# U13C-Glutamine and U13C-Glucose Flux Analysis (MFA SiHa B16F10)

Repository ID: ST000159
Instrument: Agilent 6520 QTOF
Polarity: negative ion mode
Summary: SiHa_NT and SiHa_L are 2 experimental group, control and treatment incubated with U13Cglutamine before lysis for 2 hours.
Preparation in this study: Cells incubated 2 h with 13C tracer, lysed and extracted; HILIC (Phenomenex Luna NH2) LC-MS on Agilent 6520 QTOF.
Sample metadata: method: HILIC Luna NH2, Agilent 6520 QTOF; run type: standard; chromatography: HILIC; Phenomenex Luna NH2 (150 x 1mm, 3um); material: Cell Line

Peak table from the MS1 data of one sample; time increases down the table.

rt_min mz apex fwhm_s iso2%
28.11 433.138 1.4e3 24 -
28.11 404.232 1.2e3 51 -
28.11 257.928 1.0e3 9 -
28.11 578.814 9.6e2 30 -
28.11 455.837 8.4e2 12 -
28.11 527.333 7.4e2 8 -
28.13 285.047 1.3e3 16 -
28.13 440.118 1.0e3 14 -
28.15 311.902 1.7e3 50 -
28.15 517.137 1.7e3 7 -
28.15 514.946 1.1e3 82 -
28.15 263.101 1.0e3 17 -
28.15 541.153 7.8e2 9 -
28.16 205.160 1.3e3 18 -
28.16 432.832 7.6e2 31 -
28.16 581.371 7.3e2 8 -
28.18 192.069 1.5e3 91 -
28.18 463.273 1.1e3 8 -
28.18 713.187 8.2e2 29 64
28.20 371.867 1.2e3 65 -
28.20 494.966 9.6e2 15 -
28.20 286.100 8.3e2 12 -
28.20 434.973 7.8e2 27 -
28.20 256.236 7.5e2 13 -
28.21 550.769 7.5e2 61 -
28.23 353.857 1.3e3 64 -
28.23 330.991 1.1e3 39 -
28.23 261.127 1.0e3 19 -
28.23 265.294 9.9e2 7 -
28.23 415.873 9.2e2 43 -
28.23 236.170 7.8e2 6 -
28.25 334.146 9.5e2 28 -
28.25 516.154 9.1e2 11 -
28.26 268.153 1.4e3 108 -
28.26 354.855 1.4e3 80 -
28.26 247.047 1.3e3 10 -
28.26 356.992 1.2e3 17 -
28.26 473.284 9.6e2 18 -
28.26 458.833 7.5e2 5 -
28.26 595.770 7.3e2 7 -
28.28 279.164 9.7e2 8 -
28.28 467.145 7.4e2 7 -
28.30 440.873 1.0e3 114 -
28.30 196.996 8.0e2 7 -
28.31 494.960 9.9e2 20 -
28.31 463.287 7.5e2 9 -
28.33 306.073 9.7e2 10 -
28.35 445.222 9.0e2 7 -
28.35 438.966 8.1e2 10 -
28.36 418.240 7.4e2 29 -
28.38 138.936 1.0e3 12 -
28.38 463.272 9.3e2 11 -
28.38 455.834 8.1e2 27 -
28.40 279.161 9.9e2 6 -
28.40 719.175 9.2e2 18 -
28.40 541.162 9.1e2 28 -
28.41 440.112 1.1e3 18 -
28.41 313.248 9.6e2 22 -
28.41 259.920 8.6e2 15 -
28.43 247.044 1.5e3 42 -
28.43 199.170 1.1e3 90 -
28.43 116.929 7.3e2 14 -
28.45 289.059 1.8e3 27 -
28.45 171.139 1.2e3 30 -
28.46 195.036 1.4e3 17 -
28.46 265.295 9.5e2 7 -
28.46 380.975 9.4e2 46 -
28.46 350.109 7.8e2 15 -
28.46 212.078 7.4e2 38 -
28.48 539.146 9.8e2 18 -
28.48 217.101 8.9e2 20 -
28.50 469.250 9.2e2 9 -
28.50 202.055 9.1e2 16 -
28.50 444.967 8.9e2 25 -
28.50 306.076 7.3e2 33 -
28.51 737.175 9.6e2 21 -
28.51 254.907 8.1e2 36 -
28.51 416.877 7.8e2 18 -
28.51 463.148 7.7e2 42 -
28.53 285.047 1.6e3 21 -
28.53 312.983 1.1e3 5 -
28.53 449.286 1.0e3 56 -
28.55 461.286 1.2e3 25 -
28.55 388.814 7.3e2 25 -
28.56 279.160 9.8e2 7 -
28.56 958.972 7.5e2 80 -
28.60 489.290 8.3e2 11 -
28.61 445.227 1.0e3 26 -
28.61 411.243 8.2e2 17 -
28.63 369.242 1.3e3 40 -
28.63 276.099 9.6e2 20 -
28.63 315.251 7.7e2 38 -
28.65 325.024 1.2e3 26 -
28.65 415.251 9.5e2 45 -
28.65 434.270 8.7e2 11 -
28.66 287.911 1.1e3 63 -
28.68 517.090 1.8e3 88 -
28.68 410.245 1.6e3 47 -
28.68 407.262 1.3e3 70 -
28.68 455.839 7.3e2 7 -
28.70 313.251 1.3e3 29 -
28.70 554.196 1.0e3 22 -
28.71 265.004 1.3e3 107 -
28.71 293.174 1.0e3 23 -
28.71 443.129 9.1e2 12 -
28.71 407.159 8.1e2 23 -
28.73 291.097 1.0e3 9 -
28.73 578.819 8.8e2 24 -
28.75 318.149 1.4e3 51 -
28.75 366.886 9.1e2 23 -
28.76 247.044 1.8e3 10 -
28.76 662.223 9.9e2 27 -
28.76 440.118 9.1e2 19 -
28.76 377.188 8.9e2 57 -
28.76 196.995 7.8e2 36 -
28.76 168.964 7.7e2 11 -
28.78 473.289 1.1e3 81 -
28.78 318.887 1.1e3 136 -
28.78 353.858 9.4e2 48 -
28.78 368.245 8.2e2 40 -
28.78 272.885 8.0e2 8 -
28.78 176.930 7.8e2 6 -
28.80 330.986 1.1e3 43 -
28.80 261.129 9.1e2 30 -
28.80 958.969 8.5e2 73 -
28.80 217.101 7.9e2 28 -
28.81 612.786 1.1e3 54 -
28.81 458.831 1.1e3 58 -
28.81 291.102 9.4e2 13 -
28.81 578.814 9.0e2 59 -
28.83 285.047 1.5e3 11 -
28.85 354.855 1.2e3 32 -
28.85 196.905 1.2e3 46 -
28.85 639.209 9.4e2 15 -
28.86 235.182 1.7e3 12 -
28.86 334.143 1.0e3 43 -
28.86 413.825 9.4e2 15 -
28.86 719.204 8.3e2 13 -
28.88 257.925 1.2e3 69 -
28.88 440.114 1.1e3 64 -
28.88 279.162 1.1e3 20 -
28.88 662.216 7.6e2 14 -
28.90 356.995 1.2e3 65 -
28.90 455.835 9.8e2 25 -
28.90 263.103 9.3e2 43 -
28.90 440.877 9.3e2 8 -
28.91 443.131 8.1e2 12 -
28.91 416.874 7.8e2 25 -
28.96 312.987 1.1e3 73 -
28.96 312.900 1.0e3 7 -
28.96 276.103 7.5e2 7 -
28.98 418.242 8.1e2 13 -
28.98 519.099 7.6e2 9 -
28.98 272.880 7.5e2 18 -
29.00 465.136 1.6e3 9 -
29.00 594.775 1.3e3 157 -
29.01 533.811 1.3e3 111 -
29.01 494.960 9.1e2 47 -
29.03 261.125 8.2e2 35 -
29.05 417.073 1.3e3 28 -
29.05 325.027 1.2e3 26 -
29.05 272.885 8.6e2 15 -
29.05 461.288 8.5e2 27 -
29.06 601.238 1.3e3 10 -
29.06 434.971 1.1e3 59 -
29.06 661.201 1.1e3 64 -
29.08 399.864 8.1e2 52 -
29.08 326.032 7.6e2 12 -
29.10 518.848 1.1e3 133 -
29.10 477.839 1.0e3 60 -
29.11 285.048 1.3e3 14 -
29.11 601.231 7.2e2 9 -
29.13 430.974 7.2e2 36 -
29.15 514.950 9.4e2 10 -
29.16 293.173 9.2e2 8 -
29.18 719.220 9.4e2 21 -
29.18 196.993 7.2e2 16 -
29.20 430.838 1.1e3 9 -
29.20 312.983 1.1e3 12 -
29.20 413.873 9.6e2 34 -
29.20 312.902 9.2e2 27 -
29.21 477.834 9.0e2 5 -
29.23 494.953 8.6e2 48 -
29.23 413.823 8.0e2 11 -
29.23 448.264 7.6e2 16 -
29.25 356.994 1.5e3 62 -
29.25 325.029 1.0e3 7 -
29.26 277.123 1.0e3 11 -
29.26 293.178 8.5e2 8 -
29.26 272.105 7.7e2 27 -
29.26 235.110 7.3e2 10 -
29.28 416.266 1.1e3 29 -
29.28 393.284 8.4e2 8 -
29.28 354.858 8.1e2 9 -
29.30 177.040 1.5e3 42 -
29.31 465.146 1.8e3 8 -
29.31 177.038 1.5e3 23 -
29.31 249.029 1.3e3 7 -
29.31 334.144 9.0e2 22 -
29.31 1030.011 7.7e2 77 -
29.31 366.887 7.3e2 17 -
29.31 380.975 7.2e2 52 -
29.35 233.046 1.6e3 81 -
29.35 457.831 1.4e3 125 -
29.35 514.946 1.0e3 19 -
29.35 196.996 7.6e2 28 -
29.35 444.970 7.4e2 14 -
29.36 195.034 1.3e3 47 -
29.36 259.921 7.3e2 54 -
29.38 279.160 9.7e2 33 -
29.38 404.230 9.2e2 45 -
29.40 673.252 1.2e3 43 -
29.43 536.805 1.4e3 5 -
29.43 461.287 8.8e2 31 -
29.46 194.905 1.8e3 11 -
29.46 253.019 1.5e3 45 -
29.46 447.271 1.0e3 7 -
29.46 326.028 7.8e2 26 -
29.46 449.280 7.3e2 22 -
29.48 413.825 1.0e3 18 -
29.48 311.900 7.9e2 5 -
29.50 194.935 1.7e3 11 -
29.50 265.000 9.2e2 16 -
29.50 286.102 7.9e2 19 -
29.50 212.075 7.8e2 26 -
29.53 490.802 9.9e2 44 -
29.53 463.304 7.2e2 11 -
29.55 287.911 1.1e3 66 -
29.55 330.987 9.1e2 52 -
29.55 416.266 9.1e2 28 -
29.56 1041.040 1.8e3 144 -
29.56 192.069 1.5e3 37 -
29.58 196.903 9.5e2 23 -
29.58 354.855 8.8e2 23 -
29.58 407.157 8.7e2 72 -
29.60 291.102 9.1e2 13 -
29.60 318.884 8.6e2 9 -
29.61 465.142 1.6e3 6 -
29.61 455.837 8.4e2 56 -
29.61 431.834 7.4e2 48 -
29.63 157.123 1.5e3 152 -
29.63 361.188 1.0e3 28 -
29.63 612.784 7.9e2 56 -
29.63 297.150 7.8e2 22 -
29.63 372.863 7.3e2 17 -
29.65 536.806 1.4e3 154 -
29.65 318.146 1.1e3 22 -
29.65 152.931 9.7e2 26 -
29.65 367.249 9.5e2 11 -
29.65 265.008 9.1e2 5 -
29.65 430.972 8.4e2 60 -
29.65 228.205 7.4e2 38 -
29.65 578.812 7.3e2 19 -
29.66 195.034 1.4e3 18 -
29.66 143.107 1.4e3 73 -
29.66 334.143 1.2e3 32 -
29.66 458.829 1.0e3 39 -
29.66 312.899 9.0e2 8 -
29.68 447.273 8.9e2 7 -
29.68 443.136 8.2e2 51 -
29.70 325.030 1.2e3 7 -
29.70 311.902 8.9e2 25 -
29.70 477.839 8.0e2 27 -
29.70 141.013 7.6e2 7 -
29.71 186.973 1.4e3 62 -
29.71 233.049 1.3e3 17 -
29.71 312.903 1.1e3 34 -
29.71 214.913 1.1e3 29 -
29.71 318.150 1.0e3 12 -
29.71 514.949 9.2e2 29 -
29.71 311.905 7.7e2 8 -
29.73 415.870 8.4e2 21 -
29.73 304.167 8.4e2 13 -
29.75 199.170 1.0e3 41 -
29.75 293.178 7.5e2 30 -
29.76 435.083 8.2e2 29 -
29.76 141.016 7.3e2 20 -
29.78 265.003 1.1e3 16 -
29.78 440.870 8.4e2 15 -
29.80 120.036 1.6e3 12 -
29.80 440.878 9.7e2 20 -
29.80 968.000 7.7e2 46 -
29.81 294.890 1.2e3 14 -
29.81 209.067 1.1e3 61 -
29.81 277.124 8.6e2 15 -
29.81 1030.015 7.7e2 34 -
29.83 285.046 1.5e3 29 -
29.83 377.185 7.8e2 21 -
29.85 533.812 8.8e2 17 -
29.85 329.096 7.7e2 17 -
29.86 880.022 1.6e3 318 -
29.86 997.013 1.5e3 75 -
29.86 465.150 1.5e3 17 -
29.86 326.030 1.3e3 6 -
29.86 371.864 9.9e2 10 -
29.86 691.975 9.1e2 75 -
29.86 168.964 8.0e2 11 -
29.86 354.855 7.9e2 10 -
29.86 268.158 7.7e2 20 -
29.86 212.079 7.4e2 18 -
29.88 325.029 1.1e3 15 -
29.88 405.283 7.3e2 8 -
29.90 249.031 1.6e3 20 -
29.90 291.103 9.7e2 16 -
29.91 176.929 8.7e2 13 -
29.91 578.818 7.8e2 43 -
29.93 293.891 1.7e3 19 -
29.93 415.876 8.5e2 9 -
29.93 121.032 7.7e2 9 -
29.96 406.158 1.7e3 4 -
29.96 233.046 1.6e3 17 -
29.96 196.904 8.8e2 6 -
29.96 361.193 8.2e2 11 -
29.98 458.838 9.3e2 13 -
29.98 432.261 8.8e2 8 -
29.98 195.039 8.5e2 8 -
29.98 433.292 7.8e2 23 -
29.98 461.289 7.4e2 8 -
30.00 552.823 1.2e3 19 -
30.01 465.159 1.5e3 10 -
30.01 409.247 1.2e3 14 -
30.01 393.295 9.3e2 13 -
30.01 150.937 8.6e2 8 -
30.01 199.175 8.0e2 11 -
30.03 325.037 1.1e3 7 -
30.03 287.918 8.5e2 12 -
30.05 116.968 1.8e3 7 -
30.05 795.313 1.4e3 50 -
30.05 390.318 1.3e3 6 -
30.05 518.853 8.4e2 10 -
30.06 208.079 1.6e3 5 -
30.06 364.899 1.0e3 5 -
30.06 367.252 9.5e2 9 -
30.06 143.114 9.2e2 7 -
30.06 265.008 8.8e2 12 -
30.06 257.932 8.3e2 8 -
30.06 490.806 7.7e2 19 -
30.06 261.137 7.4e2 5 -
30.08 293.897 1.5e3 7 -
30.08 235.190 1.5e3 6 -
30.08 177.049 1.5e3 8 -
30.08 192.079 1.1e3 5 -
30.08 171.145 1.1e3 9 -
30.08 195.042 1.0e3 6 -
30.10 274.889 1.4e3 5 -
30.10 150.941 1.3e3 7 -
30.10 536.814 1.2e3 8 -
30.10 214.922 7.7e2 8 -
30.11 193.063 1.5e3 9 -
30.11 264.012 1.5e3 11 -
30.11 334.153 1.0e3 7 -
30.11 93.043 9.8e2 5 -
30.11 830.294 8.8e2 18 -
30.11 196.910 8.8e2 5 -
30.11 831.285 8.7e2 35 -
30.11 473.293 7.5e2 36 -
30.11 277.130 7.5e2 6 -
30.11 612.786 7.4e2 104 -
30.13 406.166 1.7e3 10 -
30.15 443.127 7.6e2 15 -
30.16 253.021 1.5e3 17 -
30.16 356.997 1.1e3 9 -
30.16 354.861 8.5e2 11 -
30.18 829.287 1.4e3 50 -
30.18 214.916 1.2e3 5 -
30.18 195.037 1.0e3 23 -
30.18 329.288 9.5e2 35 -
30.18 326.039 8.3e2 13 -
30.18 465.304 7.5e2 9 -
30.20 294.891 1.1e3 9 -
30.20 458.830 1.0e3 28 -
30.20 241.216 9.4e2 10 -
30.20 138.938 8.9e2 7 -
30.20 831.280 8.0e2 16 -
30.21 267.146 1.2e3 37 -
30.21 93.035 1.1e3 50 -
30.23 120.037 1.6e3 50 -
30.23 318.148 1.1e3 70 -
30.23 318.893 8.5e2 18 -
30.23 291.099 8.2e2 13 -
30.23 440.875 7.5e2 47 -
30.23 173.075 7.5e2 108 -
30.23 268.152 7.3e2 13 -
30.25 535.808 1.7e3 71 -
30.25 455.832 9.7e2 12 -
30.26 326.030 1.0e3 33 -
30.26 294.887 9.3e2 21 -
30.28 552.817 1.2e3 111 -
30.28 192.069 9.8e2 11 -
30.28 152.931 9.5e2 39 -
30.28 318.887 9.4e2 62 -
30.28 367.242 8.2e2 15 -
30.28 290.058 8.0e2 18 -
30.30 432.261 9.4e2 30 -
30.30 404.231 7.7e2 15 -
30.30 490.801 7.4e2 23 -
30.31 409.240 1.2e3 14 -
30.31 447.272 1.0e3 24 -
30.31 214.913 1.0e3 20 -
30.31 327.020 7.9e2 7 -
